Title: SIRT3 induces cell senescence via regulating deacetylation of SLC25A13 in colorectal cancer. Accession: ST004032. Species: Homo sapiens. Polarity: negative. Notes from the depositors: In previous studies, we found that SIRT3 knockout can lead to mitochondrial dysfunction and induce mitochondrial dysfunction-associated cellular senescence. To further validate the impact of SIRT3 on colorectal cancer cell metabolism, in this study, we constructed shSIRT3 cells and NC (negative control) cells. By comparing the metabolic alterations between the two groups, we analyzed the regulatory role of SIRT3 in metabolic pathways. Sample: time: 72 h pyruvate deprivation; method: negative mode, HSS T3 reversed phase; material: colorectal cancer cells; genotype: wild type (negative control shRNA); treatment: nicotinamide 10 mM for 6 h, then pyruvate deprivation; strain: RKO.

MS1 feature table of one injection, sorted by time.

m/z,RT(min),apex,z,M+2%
176.045,9.09,1.9e5,-,-
140.045,9.10,5.8e5,-,-
94.028,9.10,2.6e5,-,-
226.107,9.10,2.3e5,-,-
312.113,9.12,6.8e5,-,-
253.071,9.12,6.2e5,-,-
112.050,9.12,3.0e5,-,-
217.107,9.12,3.0e5,-,-
132.866,9.12,2.6e5,-,-
432.179,9.12,2.1e5,-,-
184.096,9.12,1.9e5,-,-
374.174,9.14,9.9e5,-,-
437.169,9.14,5.5e5,-,-
460.174,9.14,4.3e5,1,-
315.173,9.14,4.0e5,-,-
394.142,9.14,3.6e5,-,-
375.130,9.14,3.4e5,-,-
421.135,9.14,3.1e5,-,-
189.076,9.14,3.0e5,-,-
390.169,9.14,2.6e5,-,-
229.107,9.14,1.7e5,-,-
257.048,9.14,1.7e5,-,-
545.263,9.15,1.1e6,1,-
179.033,9.15,8.5e5,-,-
183.065,9.15,5.8e5,-,-
187.061,9.15,3.4e5,-,-
143.070,9.17,3.4e5,-,-
225.060,9.19,1.7e6,-,-
190.927,9.19,1.1e6,-,-
271.066,9.19,9.4e5,-,-
261.133,9.19,7.7e5,-,-
135.043,9.19,3.7e5,-,-
349.925,9.19,3.0e5,-,-
351.922,9.19,2.6e5,-,-
418.146,9.19,1.9e5,-,-
438.132,9.20,1.3e6,1,-
200.128,9.22,3.0e5,-,-
91.028,9.24,4.3e5,-,-
150.065,9.24,3.6e5,-,-
146.034,9.24,2.6e5,-,-
